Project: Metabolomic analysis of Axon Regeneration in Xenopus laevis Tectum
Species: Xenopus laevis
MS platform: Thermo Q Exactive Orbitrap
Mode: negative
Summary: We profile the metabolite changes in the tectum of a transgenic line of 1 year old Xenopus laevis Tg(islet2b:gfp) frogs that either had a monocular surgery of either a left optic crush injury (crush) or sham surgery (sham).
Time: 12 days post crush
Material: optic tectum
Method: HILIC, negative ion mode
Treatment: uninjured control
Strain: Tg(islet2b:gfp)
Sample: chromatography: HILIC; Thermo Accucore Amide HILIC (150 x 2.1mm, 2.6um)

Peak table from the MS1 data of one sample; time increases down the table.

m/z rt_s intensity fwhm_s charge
126.9349 733 1.5e4 21 -
240.0049 733 1.5e4 7 -
144.9910 733 1.4e4 22 -
174.9555 733 1.4e4 4 -
119.9460 733 1.4e4 6 -
169.8332 733 1.2e4 3 -
182.0221 733 1.2e4 5 -
182.9881 733 1.2e4 13 -
314.1127 733 1.1e4 16 1
129.9749 733 1.1e4 3 -
219.0906 733 1.1e4 4 -
159.8445 733 1.1e4 6 -
208.9875 733 1.0e4 14 -
230.0074 733 1.0e4 7 -
142.9090 733 9.8e3 5 -
445.6759 733 9.0e3 4 -
135.0750 733 8.7e3 5 -
433.2363 733 8.3e3 7 -
469.7131 733 8.3e3 9 -
162.9816 735 1.3e5 6 1
352.0730 735 1.2e5 5 1
244.9855 735 8.9e4 23 1
336.0782 735 6.8e4 5 1
418.0814 735 3.9e4 21 -
203.7987 735 3.5e4 19 -
328.1283 735 2.5e4 13 1
68.9944 735 2.4e4 10 -
300.0974 735 2.4e4 4 -
436.0718 735 1.3e4 12 -
202.8022 735 9.1e3 19 -
287.0782 735 9.0e3 5 -
158.9903 736 9.8e4 24 1
172.0843 737 1.7e4 10 -
198.8080 738 8.4e4 14 1
128.9586 738 2.0e4 7 -
209.8335 738 1.6e4 18 -
311.1690 738 1.3e4 19 -
197.8029 739 2.6e4 13 -
197.8036 739 2.2e4 9 -
195.8058 739 1.8e4 14 -
195.8063 739 1.3e4 10 -
138.8592 739 1.3e4 5 -
199.7996 739 9.8e3 7 -
160.8415 740 1.5e5 7 -
195.8153 740 1.4e4 12 -
239.7604 740 8.2e3 18 -
186.1032 741 1.0e5 4 -
80.9736 741 9.3e4 13 -
196.8110 741 6.3e4 7 1
105.0182 741 6.1e4 7 -
188.8971 741 2.6e4 12 -
197.8127 741 2.3e4 12 -
228.9940 741 2.1e4 13 -
224.9826 741 1.8e4 7 -
167.8361 741 1.4e4 7 -
166.9149 741 1.3e4 7 -
168.9887 741 1.3e4 22 -
135.0191 741 1.2e4 7 -
256.9196 741 9.5e3 9 -
84.9894 744 2.4e4 4 -
196.8110 745 3.0e4 3 -
105.0182 747 1.5e5 3 -
257.8195 747 3.5e4 4 -
255.8224 747 3.3e4 5 -
128.9587 747 2.5e4 4 -
189.8576 747 2.3e4 3 -
158.8460 747 1.7e4 4 -
160.8429 747 1.5e4 5 -
180.9725 747 1.4e4 4 -
259.8166 747 1.3e4 3 -
94.9894 747 1.3e4 9 -
93.0068 747 1.2e4 5 -
127.0003 747 1.1e4 4 -
161.8417 747 1.1e4 4 -
187.8605 748 4.0e4 3 -
170.8702 748 9.2e3 4 -
160.8413 752 2.2e5 3 -
105.0182 752 1.7e5 4 -
80.9736 752 6.6e4 4 -
84.9500 752 4.0e4 4 -
119.0340 752 2.6e4 8 -
82.9707 752 2.5e4 3 -
107.9928 752 2.2e4 4 -
128.9586 752 1.7e4 6 -
184.8860 752 9.2e3 10 -
132.8669 753 6.8e4 4 -
134.8639 753 4.1e4 4 -
218.0933 753 2.8e4 5 -
193.8149 754 1.2e4 4 -
187.8605 755 7.7e4 6 -
189.8576 755 4.8e4 6 -
158.8460 755 3.3e4 5 -
210.0614 755 2.3e4 6 -
180.9725 755 2.0e4 6 -
127.0003 755 1.7e4 4 -
166.8325 755 1.6e4 8 -
170.8702 755 1.5e4 6 -
189.9311 755 1.5e4 5 -
190.9279 755 1.5e4 6 -
204.9438 755 1.1e4 8 -
248.9606 755 1.1e4 4 -
172.8672 755 1.0e4 4 -
203.9468 755 1.0e4 4 -
180.8991 755 9.1e3 4 -
174.9555 756 1.4e4 8 -
138.8592 758 1.2e4 4 -
186.1031 758 1.0e4 5 -
136.8622 759 9.8e4 13 -
155.8734 759 8.5e4 3 -
136.8610 759 3.1e4 13 -
157.8703 759 1.7e4 13 -
68.9944 759 1.4e4 4 -
148.9514 759 1.3e4 4 -
221.8004 759 9.9e3 4 -
307.9611 759 8.9e3 5 -
134.8640 760 2.0e5 13 -
134.8649 760 1.3e5 15 -
158.9903 760 6.0e4 5 -
105.9593 760 5.3e4 13 -
157.8715 760 3.8e4 13 -
197.8016 760 1.7e4 9 -
231.8182 760 8.3e3 16 -
294.9825 761 1.6e4 18 -
186.1032 762 1.2e5 5 -
200.1189 762 1.1e5 5 -
221.8522 762 6.9e4 6 -
344.9794 762 2.2e4 21 -
156.0559 762 2.1e4 4 -
128.9586 762 1.6e4 7 -
107.9927 762 1.2e4 8 -
135.9701 763 2.0e4 8 -
182.9880 763 1.4e4 7 -
135.0191 763 1.4e4 20 -
411.6535 763 1.2e4 10 -
197.8114 763 1.0e4 7 -
197.8025 764 2.7e4 8 -
68.9945 764 2.1e4 9 -
179.8413 764 1.5e4 7 -
512.2959 764 1.1e4 19 1
595.3262 764 8.4e3 15 -
156.0559 766 4.1e4 4 1
186.1032 767 2.3e5 5 1
84.9500 767 2.3e5 5 -
200.1190 767 1.9e5 6 1
219.8551 767 1.7e5 7 1
155.8734 767 1.2e5 9 -
391.1896 767 1.2e5 4 1
207.8365 767 1.1e5 7 -
205.8394 767 1.1e5 8 -
257.8195 767 1.0e5 4 -
255.8224 767 1.0e5 4 -
92.0059 767 1.0e5 4 -
173.0845 767 9.9e4 7 1
82.9707 767 9.6e4 5 -
164.8354 767 9.1e4 10 -
158.9903 767 8.6e4 6 1
212.9789 767 6.6e4 22 1
345.1838 767 6.3e4 5 1
250.1118 767 5.6e4 9 1
222.0802 767 5.4e4 8 1
231.0710 767 5.3e4 4 1
223.8493 767 5.3e4 5 -
441.6818 767 5.1e4 4 -
236.0960 767 5.0e4 8 1
228.9940 767 4.6e4 8 -
110.9989 767 4.6e4 15 -
232.1091 767 4.4e4 7 -
439.6848 767 4.2e4 7 -
421.2272 767 4.1e4 15 1
386.0751 767 4.0e4 17 1
153.9914 767 3.9e4 19 -
148.0066 767 3.9e4 5 -
209.8335 767 3.8e4 4 -
135.9701 767 3.6e4 3 -
260.1408 767 3.6e4 8 -
128.9586 767 3.5e4 4 -
293.0896 767 3.5e4 4 1
259.8167 767 3.4e4 4 -
220.8141 767 3.4e4 8 -
246.1250 767 3.3e4 5 1
218.8170 767 3.3e4 8 -
298.0968 767 3.3e4 21 -
177.8442 767 3.2e4 6 -
206.0126 767 3.1e4 12 -
123.9011 767 2.9e4 7 -
179.8414 767 2.9e4 3 -
161.8416 767 2.8e4 4 -
423.2077 767 2.7e4 7 1
443.6789 767 2.6e4 7 -
438.2439 767 2.6e4 10 1
594.3229 767 2.5e4 15 -
107.9927 767 2.5e4 9 -
194.9882 767 2.5e4 20 -
92.9269 767 2.4e4 7 -
118.0036 767 2.4e4 20 -
209.0615 767 2.4e4 4 -
126.9349 767 2.3e4 10 -
300.0316 767 2.2e4 4 -
248.9734 767 2.2e4 21 -
182.9881 767 2.1e4 4 -
328.1283 767 2.1e4 12 -
284.0812 767 2.0e4 12 -
270.0655 767 2.0e4 13 -
265.1482 767 2.0e4 19 1
159.8687 767 2.0e4 12 -
159.8444 767 1.9e4 4 -
199.7996 767 1.9e4 10 -
437.6880 767 1.9e4 7 -
121.0033 767 1.8e4 12 -
158.8459 767 1.8e4 9 -
498.2804 767 1.8e4 16 -
164.8992 767 1.8e4 10 -
219.0906 767 1.7e4 4 -
325.1846 767 1.7e4 19 -
395.1762 767 1.7e4 4 -
300.0973 767 1.7e4 8 1
94.9239 767 1.6e4 4 -
119.0340 767 1.6e4 4 -
180.9725 767 1.6e4 4 -
263.1153 767 1.6e4 4 -
298.9434 767 1.6e4 21 -
94.9894 767 1.5e4 4 -
413.6504 767 1.5e4 10 -
445.6759 767 1.5e4 5 -
409.1919 767 1.5e4 7 -
144.9910 767 1.4e4 20 -
178.8798 767 1.4e4 12 -
116.0029 767 1.4e4 5 -
257.0472 767 1.4e4 4 -
102.9557 767 1.3e4 5 -
217.8599 767 1.3e4 4 -
311.1691 767 1.3e4 15 1
125.8993 767 1.3e4 8 -
484.2646 767 1.2e4 16 1
314.1126 767 1.2e4 12 -
131.9893 767 1.2e4 21 -
128.9320 767 1.2e4 9 -
140.9119 767 1.2e4 4 -
249.0995 767 1.1e4 10 -
182.0220 767 1.1e4 5 -
277.1309 767 1.1e4 13 -
127.0004 767 1.1e4 6 -
119.9460 767 1.1e4 6 -
241.7580 767 1.1e4 8 -
138.8593 767 1.1e4 5 -
272.0625 767 1.0e4 4 -
262.9763 767 1.0e4 25 -
321.1031 767 1.0e4 9 -
199.7982 767 9.9e3 9 -
135.0749 767 9.8e3 4 -
368.0844 767 9.8e3 9 -
469.7131 767 9.8e3 4 -
88.0028 767 9.7e3 7 -
339.2002 767 9.5e3 19 -
243.7554 767 9.1e3 10 -
117.0196 767 9.0e3 7 -
300.0935 767 8.9e3 6 1
433.2364 767 8.9e3 7 -
259.0013 767 8.7e3 15 -
415.6475 767 8.5e3 10 -
408.1794 767 8.5e3 4 -
258.8192 767 8.5e3 3 -
125.8981 767 8.3e3 8 -
96.9864 767 8.1e3 5 -
121.0285 767 8.1e3 7 -
248.9607 768 9.7e3 8 -
134.8937 769 1.9e4 8 -
178.9767 771 1.5e5 6 -
352.0730 771 9.2e4 6 1
200.8051 771 5.5e4 7 -
336.0782 771 4.6e4 6 -
148.9517 771 2.5e4 12 -
162.9816 772 9.1e4 5 -
158.9903 772 7.7e4 10 -
287.0846 772 7.4e4 7 -
244.9855 772 6.6e4 22 -
197.8125 772 3.4e4 8 -
418.0815 772 2.5e4 17 -
188.8971 772 2.1e4 12 -
197.8137 772 1.4e4 6 -
168.9888 772 1.4e4 20 -
84.9894 772 1.3e4 7 -
224.9826 772 1.3e4 12 -
518.0750 772 9.3e3 17 -
193.8152 775 2.2e5 5 -
186.1032 775 1.4e5 7 -
84.9500 775 1.4e5 6 -
173.0845 775 6.8e4 3 1
82.9707 775 6.2e4 12 -
134.8937 775 5.2e4 4 -
172.0913 775 4.9e4 6 -
172.0835 775 3.6e4 4 -
174.0941 775 3.3e4 7 -
172.0842 775 3.2e4 3 -
105.9593 775 3.0e4 7 -
166.9149 775 2.7e4 4 -
135.9701 775 2.7e4 5 -
156.0559 775 2.6e4 6 -
153.8678 775 2.5e4 4 -
195.8062 775 2.3e4 13 -
190.8941 775 2.1e4 9 -
144.9226 775 2.1e4 4 -
197.8033 775 2.1e4 9 -
167.8361 775 1.9e4 5 -
168.9119 775 1.8e4 4 -
182.0220 775 1.5e4 4 -
199.8101 775 1.5e4 7 -
136.8908 775 1.5e4 4 -
172.0923 775 1.4e4 6 -
259.8166 775 1.3e4 4 -
280.0703 775 1.3e4 4 -
211.9731 775 1.3e4 4 -
240.0049 775 1.3e4 5 -
155.8649 775 1.3e4 4 -
169.8328 775 1.3e4 7 -
140.9119 775 1.2e4 4 -
230.0073 775 1.2e4 4 -
116.9275 775 1.1e4 6 -
409.1920 775 9.8e3 4 1
219.0906 775 9.5e3 7 -
174.8390 775 9.3e3 5 -
208.0591 775 8.9e3 7 -
160.8387 775 8.6e3 4 -
213.9702 775 8.3e3 5 -
433.2363 775 8.1e3 8 -
256.9196 776 9.2e3 20 -
160.8414 778 1.0e5 4 -
196.8110 778 4.6e4 3 -
180.9725 781 2.4e4 4 -
134.8937 781 1.8e4 9 -
127.0003 784 1.8e4 6 -
248.9606 784 1.5e4 10 -
105.0182 785 2.2e5 3 -
80.9736 785 1.8e5 4 -
132.8669 785 9.2e4 6 -
164.8354 785 7.6e4 3 -
221.8522 785 5.7e4 4 -
219.8551 785 5.5e4 4 -
92.0058 785 5.2e4 4 -
193.8151 785 3.7e4 4 -
119.0339 785 3.2e4 4 -
102.9557 785 3.1e4 4 -
107.9927 785 3.1e4 4 -
136.8621 785 2.8e4 5 -
92.9268 785 2.7e4 4 -
223.8493 785 2.1e4 4 -
93.0067 785 2.1e4 4 -
94.9893 785 2.0e4 3 -
94.9239 785 1.6e4 4 -
189.8576 785 1.5e4 4 -
169.8733 785 8.7e3 10 -
189.9311 785 8.7e3 8 -
136.8609 785 8.4e3 6 -
164.8357 787 3.7e4 5 -
259.8165 788 3.5e4 12 -
128.9586 791 2.0e4 5 -
102.9557 791 1.7e4 4 -
107.9927 791 1.7e4 4 -
94.9239 791 1.3e4 4 -
162.8415 791 8.5e3 12 -
255.8223 792 1.1e5 12 -
257.8194 792 1.1e5 12 -
132.8669 792 9.1e4 4 -
134.8639 792 6.1e4 12 -
441.6817 792 3.9e4 4 -
439.6847 792 3.3e4 4 -
164.8357 792 2.9e4 4 -
161.8415 792 2.9e4 12 -
443.6788 792 2.3e4 7 -
200.8050 792 1.8e4 4 -
437.6878 792 1.7e4 4 -
135.9700 792 1.3e4 4 -
163.8385 792 1.2e4 4 -
469.7129 792 8.9e3 4 -
413.6505 793 1.2e4 6 -
196.8110 794 5.8e4 5 1
144.9224 794 2.4e4 4 -
158.9903 795 8.0e4 9 -
197.8009 795 1.2e4 6 -
198.8080 796 1.2e5 6 1
186.1032 796 1.0e5 5 -
221.8522 796 1.0e5 8 1
219.8551 796 9.0e4 9 -
197.8025 796 3.7e4 6 -
195.8055 796 3.2e4 7 -
172.0832 796 2.8e4 7 -
128.9586 796 1.9e4 8 -
156.0559 796 1.9e4 6 -
179.8412 796 1.7e4 5 -
107.9927 796 1.3e4 7 -
262.9763 796 1.3e4 22 -
294.9825 796 1.3e4 19 -
411.6535 796 1.1e4 7 -
195.8038 796 8.2e3 7 -
212.9789 797 6.7e4 21 1
244.9855 797 5.8e4 21 -
105.9593 797 4.5e4 7 -
336.0783 797 4.1e4 21 -
386.0751 797 3.4e4 6 1
594.3228 797 3.0e4 4 1
